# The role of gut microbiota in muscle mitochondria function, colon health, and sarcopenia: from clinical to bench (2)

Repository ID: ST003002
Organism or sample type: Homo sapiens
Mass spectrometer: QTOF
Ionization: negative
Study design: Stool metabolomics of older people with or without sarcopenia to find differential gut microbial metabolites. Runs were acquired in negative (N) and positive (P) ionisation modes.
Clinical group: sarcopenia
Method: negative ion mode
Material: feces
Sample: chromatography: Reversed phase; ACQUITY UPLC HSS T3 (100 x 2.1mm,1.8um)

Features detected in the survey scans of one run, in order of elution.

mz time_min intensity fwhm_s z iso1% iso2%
411.129 2.23 4.4e2 2 - - -
215.093 2.23 3.1e2 5 - - -
187.061 2.23 1.0e3 3 - - -
194.928 2.23 8.3e2 19 - - -
379.139 2.23 6.3e2 5 - - -
179.841 2.23 5.9e2 19 - - -
648.307 2.23 5.3e2 2 - - -
80.966 2.23 3.9e2 8 - - -
253.119 2.23 3.3e2 2 - - -
316.151 2.23 2.8e2 2 - - -
143.071 2.24 3.4e2 5 - - -
189.040 2.24 3.3e2 2 - - -
186.023 2.25 8.5e2 4 - - -
287.042 2.25 5.2e2 3 - - -
291.988 2.25 5.1e2 39 - - -
239.056 2.25 4.2e2 2 - - -
393.118 2.25 3.2e2 2 - - -
213.076 2.26 1.4e3 3 - - -
297.108 2.26 9.9e2 3 - - -
360.105 2.26 3.4e2 2 - - -
160.040 2.27 1.9e3 3 - - -
206.046 2.27 1.2e3 4 - - -
202.108 2.27 9.1e2 3 - - -
210.041 2.27 4.6e2 5 - - -
981.015 2.27 3.8e2 8 - - -
210.900 2.27 3.0e2 6 - - -
97.961 2.28 4.2e2 9 - - -
195.933 2.28 3.4e2 6 - - -
198.907 2.28 3.2e2 6 - - -
201.889 2.29 4.8e2 18 - - -
545.128 2.30 1.3e3 3 1 34 -
99.009 2.30 9.1e2 3 - - -
198.078 2.30 8.3e2 3 - - -
227.140 2.30 5.7e2 12 - - -
110.025 2.30 4.5e2 6 - - -
154.014 2.31 1.3e3 5 - - -
241.107 2.31 1.2e3 3 - - -
112.041 2.31 4.8e2 3 - - -
344.902 2.32 9.7e2 3 - - -
124.041 2.32 9.1e2 4 - - -
346.899 2.32 8.3e2 3 - - -
66.036 2.32 4.8e2 4 - - -
158.847 2.32 3.5e2 29 - - -
357.082 2.32 3.4e2 3 - - -
393.892 2.32 3.3e2 17 - - -
130.944 2.33 3.2e2 8 - - -
259.124 2.33 8.6e2 2 - - -
233.103 2.34 7.9e2 6 - - -
232.975 2.34 3.8e2 11 - - -
220.846 2.34 2.9e2 4 - - -
216.124 2.35 1.0e3 3 - - -
137.025 2.35 6.1e2 4 - - -
161.082 2.36 2.0e3 4 - - -
168.030 2.36 5.2e2 4 - - -
164.035 2.36 4.4e2 3 - - -
223.844 2.36 4.3e2 18 - - -
329.874 2.36 3.7e2 3 - - -
239.056 2.36 3.6e2 5 - - -
109.030 2.37 7.5e2 3 - - -
231.088 2.37 6.1e2 3 - - -
149.027 2.37 4.1e2 4 - - -
327.875 2.37 4.0e2 2 - - -
116.929 2.37 3.3e2 31 - - -
298.145 2.38 5.1e2 5 - - -
225.077 2.38 4.3e2 3 - - -
219.124 2.38 3.2e2 4 - - -
117.056 2.38 1.5e3 3 - - -
115.040 2.38 5.1e2 11 - - -
397.150 2.38 5.0e2 4 - - -
116.050 2.38 4.5e2 2 - - -
341.134 2.38 3.7e2 2 - - -
203.833 2.38 2.9e2 3 - - -
257.060 2.39 8.2e2 4 - - -
167.033 2.40 1.1e3 3 - - -
153.019 2.40 6.6e2 5 - - -
981.016 2.40 3.9e2 4 - - -
90.987 2.40 3.6e2 3 - - -
305.892 2.41 2.0e3 3 - - -
307.889 2.41 1.7e3 3 - - -
271.912 2.41 1.4e3 3 - - -
81.035 2.41 1.3e3 3 - - -
331.118 2.41 7.1e2 4 - - -
309.885 2.41 5.8e2 2 - - -
245.993 2.41 5.8e2 2 - - -
264.999 2.41 5.4e2 2 - - -
85.066 2.41 4.8e2 5 - - -
277.920 2.41 3.9e2 3 - - -
153.056 2.42 6.7e2 3 - - -
255.936 2.42 5.0e2 22 - - -
210.041 2.42 4.9e2 10 - - -
230.027 2.42 3.6e2 2 - - -
229.156 2.42 3.4e2 3 - - -
151.040 2.42 3.3e2 2 - - -
202.109 2.42 4.3e2 2 - - -
333.026 2.42 3.7e2 5 - - -
138.020 2.42 3.6e2 9 - - -
187.061 2.43 1.3e3 3 - - -
185.082 2.43 6.8e2 3 - - -
189.076 2.44 6.4e2 6 - - -
229.108 2.44 3.0e2 2 - - -
